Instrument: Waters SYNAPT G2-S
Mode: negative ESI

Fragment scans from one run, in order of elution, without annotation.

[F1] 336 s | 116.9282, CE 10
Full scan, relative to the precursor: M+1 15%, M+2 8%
116.927 (100), 90.683 (27), 102.687 (17)

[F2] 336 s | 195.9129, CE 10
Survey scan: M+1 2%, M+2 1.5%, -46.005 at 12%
131.898 (100), 151.905 (68), 149.909 (36)

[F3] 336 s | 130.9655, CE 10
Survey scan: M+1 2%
105.655 (100)

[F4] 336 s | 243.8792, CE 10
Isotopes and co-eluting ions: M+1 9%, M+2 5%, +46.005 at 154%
225.867 (100), 130.968 (75), 122.059 (71), 174.954 (52), 178.947 (40), 156.893 (35)

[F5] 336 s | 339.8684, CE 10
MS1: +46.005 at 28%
263.164 (100), 233.854 (74), 296.868 (63), 150.896 (61), 233.864 (55), 104.932 (47), 213.833 (42), 278.824 (42)

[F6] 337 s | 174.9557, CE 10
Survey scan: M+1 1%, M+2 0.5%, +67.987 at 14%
130.970 (100), 138.933 (70), 87.536 (33)

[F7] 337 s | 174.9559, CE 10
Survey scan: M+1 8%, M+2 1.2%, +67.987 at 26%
100.109 (100), 72.926 (73), 63.091 (41), 154.084 (32), 52.924 (22), 129.136 (18)

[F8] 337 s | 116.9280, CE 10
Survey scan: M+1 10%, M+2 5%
116.930 (100), 99.927 (22)

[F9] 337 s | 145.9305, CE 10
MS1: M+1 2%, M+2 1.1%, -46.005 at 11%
106.099 (100), 110.653 (60)

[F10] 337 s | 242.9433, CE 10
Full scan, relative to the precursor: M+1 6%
195.881 (100), 226.877 (100), 130.961 (95), 86.976 (70), 148.031 (41)

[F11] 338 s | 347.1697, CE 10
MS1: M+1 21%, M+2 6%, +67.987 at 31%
331.038 (100), 217.891 (88), 286.842 (72), 347.167 (56), 245.863 (38)

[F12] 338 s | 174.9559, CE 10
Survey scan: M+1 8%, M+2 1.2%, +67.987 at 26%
130.965 (100), 103.940 (73), 174.959 (41), 136.565 (29)

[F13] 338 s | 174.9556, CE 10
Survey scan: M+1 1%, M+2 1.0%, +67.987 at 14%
102.972 (100), 85.007 (62), 174.957 (62), 87.040 (48)

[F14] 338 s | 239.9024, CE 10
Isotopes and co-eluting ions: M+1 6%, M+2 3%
195.916 (100), 130.966 (69), 149.909 (69), 131.896 (64), 132.913 (45), 174.958 (43), 150.916 (40), 207.859 (28)

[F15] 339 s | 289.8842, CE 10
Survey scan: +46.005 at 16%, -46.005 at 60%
225.866 (100), 208.868 (98), 137.096 (98), 221.120 (88), 289.884 (83), 205.014 (67), 227.882 (62), 221.899 (55), 244.886 (48), 157.899 (45)

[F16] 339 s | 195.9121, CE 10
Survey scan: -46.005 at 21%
97.932 (100)

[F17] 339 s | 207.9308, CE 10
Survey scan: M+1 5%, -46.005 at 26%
101.939 (100)

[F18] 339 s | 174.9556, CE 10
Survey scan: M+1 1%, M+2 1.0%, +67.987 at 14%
160.902 (100), 87.416 (44), 159.896 (25), 159.889 (21)

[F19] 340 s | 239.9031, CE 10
225.871 (100), 174.952 (96), 150.913 (72), 150.921 (47), 151.904 (35)

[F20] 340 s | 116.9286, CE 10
99.925 (100), 77.619 (9)

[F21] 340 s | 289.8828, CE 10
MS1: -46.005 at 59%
263.869 (100), 227.886 (59), 208.867 (32), 244.890 (32), 227.851 (31)

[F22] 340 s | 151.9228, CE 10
108.990 (100)

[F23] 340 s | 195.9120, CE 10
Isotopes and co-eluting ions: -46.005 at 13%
51.151 (100)

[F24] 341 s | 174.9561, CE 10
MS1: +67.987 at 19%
57.960 (100), 130.972 (26), 111.123 (25), 130.967 (24), 102.968 (22), 86.042 (22), 90.067 (20), 152.010 (20), 146.958 (17), 155.832 (12)

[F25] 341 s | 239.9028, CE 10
130.962 (100), 149.907 (82), 146.959 (72), 148.902 (72), 152.912 (57), 149.912 (40), 192.851 (33), 205.828 (29), 194.908 (20)

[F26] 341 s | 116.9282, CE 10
116.927 (100), 94.277 (27)

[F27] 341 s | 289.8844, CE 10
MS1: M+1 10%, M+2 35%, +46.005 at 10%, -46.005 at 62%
227.881 (100), 271.809 (93), 245.856 (91), 243.882 (81), 136.040 (35)

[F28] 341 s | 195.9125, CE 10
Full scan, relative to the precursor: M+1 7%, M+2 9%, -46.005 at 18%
179.075 (100)

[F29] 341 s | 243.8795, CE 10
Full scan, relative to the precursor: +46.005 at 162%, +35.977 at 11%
173.063 (100), 216.104 (53), 207.859 (33), 156.889 (30), 174.953 (26), 106.042 (22)

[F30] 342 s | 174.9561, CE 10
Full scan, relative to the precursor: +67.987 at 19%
130.967 (100), 86.945 (61), 132.961 (16), 102.975 (12)

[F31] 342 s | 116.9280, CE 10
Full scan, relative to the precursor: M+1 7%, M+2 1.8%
116.929 (100), 99.921 (84)

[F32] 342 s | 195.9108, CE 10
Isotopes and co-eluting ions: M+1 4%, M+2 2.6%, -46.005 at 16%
124.933 (100)

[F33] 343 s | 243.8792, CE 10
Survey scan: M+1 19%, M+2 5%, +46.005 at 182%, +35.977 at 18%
130.971 (100), 226.867 (94), 185.879 (88), 227.862 (75), 130.963 (47), 229.874 (47)

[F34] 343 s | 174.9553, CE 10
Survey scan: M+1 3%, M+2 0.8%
130.967 (100), 131.969 (22)

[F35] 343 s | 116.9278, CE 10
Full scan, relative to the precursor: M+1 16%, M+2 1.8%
116.928 (100), 70.551 (32)

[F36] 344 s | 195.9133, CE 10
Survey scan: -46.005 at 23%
160.927 (100), 149.907 (71), 149.840 (29)

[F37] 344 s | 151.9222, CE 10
132.905 (100)

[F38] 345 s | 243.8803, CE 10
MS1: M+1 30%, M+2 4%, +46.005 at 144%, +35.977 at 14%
146.962 (100), 175.959 (48)

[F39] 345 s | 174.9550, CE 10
86.977 (100), 130.969 (31), 88.004 (28), 130.965 (12), 116.930 (9), 131.974 (9)

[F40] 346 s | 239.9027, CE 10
91.008 (100), 149.910 (96), 174.955 (92), 65.936 (88), 159.893 (82), 57.992 (77), 167.922 (72), 202.916 (60), 220.839 (49), 107.104 (44), 123.077 (40), 223.869 (39), 149.904 (38), 133.908 (35), 145.147 (34), 150.910 (34), 150.917 (31), 205.822 (28), 52.032 (28), 152.922 (27), 151.902 (24), 151.926 (24), 178.868 (24), 64.086 (23), 190.840 (22), 189.116 (17)
